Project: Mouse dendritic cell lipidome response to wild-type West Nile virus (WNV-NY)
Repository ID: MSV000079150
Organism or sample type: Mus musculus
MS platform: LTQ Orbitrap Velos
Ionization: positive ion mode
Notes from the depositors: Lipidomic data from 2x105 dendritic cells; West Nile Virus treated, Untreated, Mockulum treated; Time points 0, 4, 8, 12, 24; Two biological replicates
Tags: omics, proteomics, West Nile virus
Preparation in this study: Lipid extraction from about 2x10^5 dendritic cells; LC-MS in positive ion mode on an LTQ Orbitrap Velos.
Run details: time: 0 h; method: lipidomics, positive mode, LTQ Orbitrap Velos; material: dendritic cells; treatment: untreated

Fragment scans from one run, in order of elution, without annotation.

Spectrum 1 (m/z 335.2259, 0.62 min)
- major: 317.2625
- moderate: 303.1164
- minor: 275.1223

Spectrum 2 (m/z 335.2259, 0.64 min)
- major: 317.2627
- moderate: 318.2424
- minor: 149.0569, 195.2517, 205.1075, 223.2086, 233.1082, 277.2403, 279.3043, 290.1304, 299.2430, 303.1797, 307.0346

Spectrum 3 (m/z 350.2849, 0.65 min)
- major: 290.1776, 318.1732, 336.1835
- moderate: 176.1095, 186.1359, 194.1166, 219.2482, 234.1150, 243.8500, 260.1680, 262.1857, 333.2502, 336.2491

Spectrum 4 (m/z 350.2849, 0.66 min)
- major: 290.1393, 292.1255, 332.1608
- moderate: 194.1595, 220.1738, 250.0757, 286.9531, 305.2787, 318.2064, 333.1965
- minor: 165.1041, 178.1368, 198.0551, 206.0281, 233.9792, 248.1912, 263.0766, 273.0293, 290.9704, 296.3483, 306.2458, 342.1605

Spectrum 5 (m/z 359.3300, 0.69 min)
- major: 314.1856
- moderate: 296.2117, 341.1628
- minor: 210.0815, 278.2655, 294.2152, 342.2072

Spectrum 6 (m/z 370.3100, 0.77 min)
- major: 334.2387
- moderate: 195.0379, 220.1333
- minor: 208.1324, 316.2295, 328.0841, 361.9624

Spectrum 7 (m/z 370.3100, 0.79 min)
- major: 334.2029
- moderate: 220.1137, 307.2630, 325.2237, 335.1847, 352.3935, 353.3060
- minor: 198.2166, 207.9400, 213.0771, 285.0951, 289.3291, 292.3022, 310.1995, 314.1330, 316.2424, 328.8393, 329.8742, 355.0952

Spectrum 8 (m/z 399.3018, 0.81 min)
- major: 299.1179
- moderate: 199.0892, 381.0584
- minor: 255.2111, 367.1859, 382.0904

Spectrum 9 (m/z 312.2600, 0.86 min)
- major: 294.2021
- moderate: 240.1150, 295.1627
- minor: 239.0982, 267.1804, 276.2051, 277.2693

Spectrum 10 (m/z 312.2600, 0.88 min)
- major: 294.2671
- moderate: 240.1970, 295.2879
- minor: 239.1689, 267.1909, 276.2796, 277.3069

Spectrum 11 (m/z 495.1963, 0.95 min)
- major: 331.1339, 369.1860, 387.1967, 409.1213, 433.1581, 465.1848
- moderate: 181.0278, 313.1226, 377.0953, 495.1955
- minor: 179.0485, 283.1114, 321.0321, 439.1332, 447.1761

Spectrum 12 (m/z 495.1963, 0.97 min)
- major: 465.1882
- moderate: 409.1231, 439.1172
- minor: 387.2541, 433.1624, 466.0321

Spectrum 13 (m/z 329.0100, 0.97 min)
- major: 98.9853
- moderate: 174.9940, 176.9909
- minor: 116.0541, 329.0094

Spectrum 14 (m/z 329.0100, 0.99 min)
- major: 250.9596, 252.9724
- moderate: 311.2000
- minor: 175.0180, 177.1141, 284.2859

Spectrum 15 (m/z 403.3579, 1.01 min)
- major: 316.2059
- moderate: 358.3909, 385.2978
- minor: 257.1657, 298.3071, 317.2319, 318.0782, 340.2803, 357.2444, 371.2726, 376.1716, 386.3052

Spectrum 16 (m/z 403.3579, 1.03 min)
- major: 316.2741
- moderate: 358.3108, 385.1618
- minor: 298.3336, 331.2730, 343.2254, 347.2456, 357.3838, 359.0728, 367.3235, 386.1789

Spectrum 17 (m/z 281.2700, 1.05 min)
- major: 246.2082, 263.1884, 264.2037
- moderate: 245.2440
- minor: 155.1297, 179.0960

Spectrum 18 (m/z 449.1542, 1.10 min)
- major: 337.0268, 393.0904
- moderate: 260.9948, 449.1537
- minor: 109.0776

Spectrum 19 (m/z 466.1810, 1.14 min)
- major: 434.1811, 449.2635
- moderate: 448.2904
- minor: 388.2047, 421.2510, 422.2515

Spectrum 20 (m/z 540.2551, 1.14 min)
- major: 433.1583, 465.1850, 495.1954
- moderate: 331.1338, 369.1865, 377.0953, 387.1970, 409.1215
- minor: 439.1332

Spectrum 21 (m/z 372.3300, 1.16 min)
- major: 334.2381
- moderate: 140.9920, 220.1316
- minor: 102.0243, 111.1328, 148.8875, 208.1326, 244.8910, 303.7090, 308.3770, 316.1405, 316.2307, 332.2130, 336.2432, 363.9711

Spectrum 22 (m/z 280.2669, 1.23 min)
- major: 245.2292, 263.2398, 280.2667
- moderate: 95.0866, 109.1024, 123.1182
- minor: 97.1023, 114.0926, 121.1025, 128.1084, 133.1026, 135.1183, 137.1340, 142.1242, 147.1184, 149.1341, 151.1497, 161.1342, 163.1499, 165.1656, 179.1814, 221.2288

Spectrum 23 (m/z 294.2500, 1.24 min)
- major: 277.2194
- minor: 165.1291, 249.2239, 259.2090, 276.2347

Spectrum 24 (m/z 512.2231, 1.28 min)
- major: 494.2939, 495.3666
- moderate: 241.0953, 332.2293, 408.1208, 427.2240, 447.4643, 449.4140, 452.2500, 453.2419, 454.1746, 455.3345, 467.3564, 468.2018, 476.4298, 480.1953, 481.4653, 485.7726, 505.8960
- minor: 335.3348, 403.0250, 412.2375

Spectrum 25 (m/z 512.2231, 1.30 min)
- major: 494.1912, 495.1706
- moderate: 416.2095, 448.1384, 449.3093, 452.2675, 467.4658, 469.1728, 476.3503, 477.3733, 481.0943, 493.3506, 495.8995
- minor: 338.1572, 369.7517, 397.3997, 439.4360, 453.2630, 462.2751, 465.8546, 480.2961, 503.4937

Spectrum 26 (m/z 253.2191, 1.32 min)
- major: 235.1872
- moderate: 141.0519, 207.2298, 217.1790
- minor: 125.1135, 137.1119, 151.1898, 155.1873, 236.0443

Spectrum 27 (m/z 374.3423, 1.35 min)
- major: 311.2547, 329.2277
- moderate: 293.2048, 356.2512, 357.3258
- minor: 157.9265, 239.1810, 275.2328, 276.1287, 283.1301, 285.2491, 287.3538, 301.1344, 312.0478, 313.9915, 317.8026, 342.2939, 343.1365

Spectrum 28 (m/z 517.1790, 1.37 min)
- major: 517.1786
- moderate: 409.1792, 455.1406
- minor: 487.1675

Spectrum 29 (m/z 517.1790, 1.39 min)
- major: 517.1762
- moderate: 409.1815, 455.1211, 487.1321
- minor: 405.8123, 410.2475, 430.2248, 443.3180, 456.1901, 457.1404, 471.3021, 472.2246, 481.2519, 482.1796, 485.2598, 488.2082, 488.9494, 498.1696, 499.3377, 500.1501, 504.1604, 507.5351

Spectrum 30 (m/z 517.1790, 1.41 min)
- major: 409.1613, 455.1459, 487.1067
- moderate: 410.2253, 427.2592, 456.2245, 488.1823, 498.2934, 499.2474, 500.1084
- minor: 360.2348, 402.1852, 422.0199, 435.2379, 462.4594, 472.3006, 473.8356, 483.2960, 485.4246, 489.9683, 495.4005, 508.4553

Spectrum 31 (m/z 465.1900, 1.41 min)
- major: 331.1342, 387.1974, 433.1586
- moderate: 213.0542, 259.0161, 369.1862, 377.0953, 409.1219, 465.1847
- minor: 117.0112, 175.0165, 179.0484, 181.0271, 195.0433, 313.1237, 321.0322, 447.1753

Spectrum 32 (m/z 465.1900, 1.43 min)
- major: 387.2012, 433.2000
- moderate: 259.0120, 409.1467
- minor: 331.1540, 377.1705, 447.1937

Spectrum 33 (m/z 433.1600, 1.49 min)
- major: 320.9545, 377.0527
- moderate: 322.9137
- minor: 347.1669, 378.1108, 415.0646, 416.2523

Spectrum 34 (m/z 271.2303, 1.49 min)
- major: 95.0869, 98.9763, 109.1014, 142.0961, 211.1127, 231.8031, 231.9263, 232.7868, 244.2928, 253.1594

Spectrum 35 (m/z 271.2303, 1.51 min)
- major: 253.1334
- moderate: 199.1534, 211.2296, 229.0543, 235.2047, 239.1349, 243.1077, 254.0651
- minor: 141.0825, 150.9958, 155.0641, 159.0630, 169.1816, 189.1614, 197.0437, 198.1796, 205.1389, 217.1619, 225.0049, 226.7758, 236.0817, 240.9967

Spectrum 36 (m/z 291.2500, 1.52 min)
- major: 273.2114, 274.2137
- moderate: 151.0696, 193.1883, 217.1784, 263.2450, 275.2499
- minor: 134.1459, 165.1663, 175.1396, 177.1765, 179.1525, 203.1219, 205.1186, 219.2592, 231.1683, 234.1536, 235.1855, 245.3023, 247.2669, 256.1883, 259.1506

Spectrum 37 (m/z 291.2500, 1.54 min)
- major: 273.2035, 274.2662
- moderate: 151.1245, 203.0592, 205.2078, 235.1476, 245.2848, 255.2572, 263.1709, 275.2512
- minor: 133.1601, 147.1530, 161.0669, 167.0730, 175.1164, 177.0177, 195.1139, 227.1615, 247.2318, 249.1546, 256.1936, 257.1520

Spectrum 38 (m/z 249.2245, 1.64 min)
- major: 217.0880, 249.2236
- moderate: 179.1448, 193.0665, 193.1605, 231.2130
- minor: 107.0865, 121.1024, 123.1179, 133.1027, 135.1179, 147.1185, 149.1337, 161.0976, 161.1338, 163.1498, 175.0770, 177.1654, 189.1658, 191.1815, 221.0614, 231.1402

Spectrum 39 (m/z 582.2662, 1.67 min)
- major: 433.1583, 465.1845, 495.1951
- moderate: 331.1336, 369.1862, 387.1967, 409.1216, 439.1325
- minor: 305.1581, 332.8502, 377.0923, 388.3287, 526.1869

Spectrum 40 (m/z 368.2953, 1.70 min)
- major: 198.1143
- moderate: 142.0515, 290.1778, 338.2703, 350.1993
- minor: 169.0868, 236.1659, 318.1736, 332.2249

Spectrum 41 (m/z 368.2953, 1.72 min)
- major: 350.1972
- moderate: 198.0698, 290.1438, 338.2779, 351.2090
- minor: 169.1449, 181.0567, 291.1896, 308.9664, 323.3083, 327.0090, 332.2970, 336.1570

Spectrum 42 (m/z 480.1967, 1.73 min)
- major: 369.1865, 424.1328, 463.1692, 480.1959
- moderate: 181.0277, 313.1231, 407.1061, 451.1688
- minor: 112.0170, 164.0486, 180.0438, 194.0597, 275.0106, 283.1124, 387.1976, 395.1057, 433.1587

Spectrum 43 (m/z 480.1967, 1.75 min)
- major: 463.2052
- moderate: 424.1332, 451.1606
- minor: 369.2690, 407.1846, 462.2530

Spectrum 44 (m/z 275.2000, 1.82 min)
- major: 275.2035
- minor: 105.0344, 121.0665, 133.1028, 135.0822, 149.0974, 161.0981, 163.1124, 175.0171, 177.1297, 179.1444, 201.1301, 215.1454, 229.1609, 229.1979, 231.1731, 239.1455, 243.1058, 247.2082, 257.1562, 257.1929, 258.1994

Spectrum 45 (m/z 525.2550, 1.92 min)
- major: 480.1960
- moderate: 369.1863, 424.1328, 463.1690
- minor: 407.1061

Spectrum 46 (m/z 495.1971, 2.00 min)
- major: 331.1342, 369.1868, 387.1974, 409.1221, 433.1588, 465.1853
- moderate: 181.0279, 313.1231, 377.0955, 495.1960
- minor: 179.0486, 283.1122, 439.1329, 447.1740

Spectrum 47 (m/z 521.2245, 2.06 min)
- major: 504.3509
- moderate: 463.1483, 503.4022
- minor: 476.1607, 486.3368

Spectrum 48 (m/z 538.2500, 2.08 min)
- major: 480.2495, 521.2276
- moderate: 505.2022, 520.2988
- minor: 281.1916, 282.2438, 283.1180, 519.3129, 522.2139, 529.5265

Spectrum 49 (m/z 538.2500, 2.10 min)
- major: 480.1779, 521.1174
- moderate: 505.1469, 520.3096
- minor: 281.0333, 282.1299, 283.0544, 503.3543, 519.3352, 528.8421, 529.7386

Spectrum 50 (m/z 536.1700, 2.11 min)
- major: 299.0649, 415.0405
- moderate: 149.0464, 167.0569, 281.0541, 344.9799, 359.0322
- minor: 221.0868, 223.0657, 239.0974, 341.0209, 503.1150

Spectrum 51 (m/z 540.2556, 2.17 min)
- major: 433.1584, 465.1852, 495.1956
- moderate: 331.1338, 369.1863, 377.0949, 387.1970, 409.1216
- minor: 439.1338

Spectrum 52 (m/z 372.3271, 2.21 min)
- major: 172.1485, 327.1632, 354.3206, 356.1049
- moderate: 155.1384, 260.2285, 295.0724, 309.2437, 317.1656, 336.3776, 355.1816
- minor: 109.0987, 147.1782, 242.2267, 259.2773, 263.0944, 271.1700, 301.0340, 323.0554, 334.3633, 341.2243, 356.8718

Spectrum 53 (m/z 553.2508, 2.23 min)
- major: 495.1902
- moderate: 434.2440, 535.2116
- minor: 477.5088, 480.2715, 495.8620, 521.3931, 536.2686, 544.3783

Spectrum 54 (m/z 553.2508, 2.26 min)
- major: 495.2000
- moderate: 535.3720, 536.3564
- minor: 377.3692, 434.3766, 453.1013, 480.2029, 507.3451, 534.6598, 543.0382

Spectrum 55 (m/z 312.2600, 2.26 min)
- major: 277.2193
- moderate: 253.8930, 258.1801, 259.2079, 294.2455, 295.2303, 312.2597
- minor: 99.0818, 123.1177, 124.0587, 133.0874, 142.9411, 150.1733, 184.1352, 195.9181, 214.1843, 215.1655, 249.2264, 257.1794, 261.9656

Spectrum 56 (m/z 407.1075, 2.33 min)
- major: 350.9969
- moderate: 377.0506
- minor: 176.9062, 321.0295, 389.2880

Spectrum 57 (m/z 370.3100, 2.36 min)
- major: 293.2026, 312.2825, 314.2323, 325.2240, 334.1993, 352.2113, 353.2536, 355.2325
- moderate: 197.2091, 247.2183, 252.9709, 281.0545, 283.2274, 292.1663, 295.2358, 307.1948, 329.0856, 338.3696, 354.3251
- minor: 241.0954, 294.2369, 335.3018

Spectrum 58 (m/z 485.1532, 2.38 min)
- major: 485.1542
- moderate: 455.2198, 467.2415
- minor: 295.3415, 313.3352, 317.3463, 336.9581, 370.9489, 373.3051, 391.3142, 400.3522, 422.2566, 425.1552, 427.3576, 429.2617, 439.5119, 440.4915, 441.2195, 456.3059, 468.0296, 470.9235, 476.8898

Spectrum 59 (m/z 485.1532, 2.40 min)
- major: 455.3045, 467.0605
- moderate: 457.4580, 468.2478, 476.5781
- minor: 371.3340, 382.1054, 391.3622, 422.3146, 423.2159, 424.9645, 427.3733, 429.2175, 439.2641, 441.1617, 442.2826, 449.3069, 456.2299, 461.9337, 463.1759, 470.1501, 471.1816

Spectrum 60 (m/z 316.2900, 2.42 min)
- major: 298.2673
- moderate: 280.2470, 284.0616
- minor: 253.0311, 256.1268, 281.1819, 299.1822, 307.3076
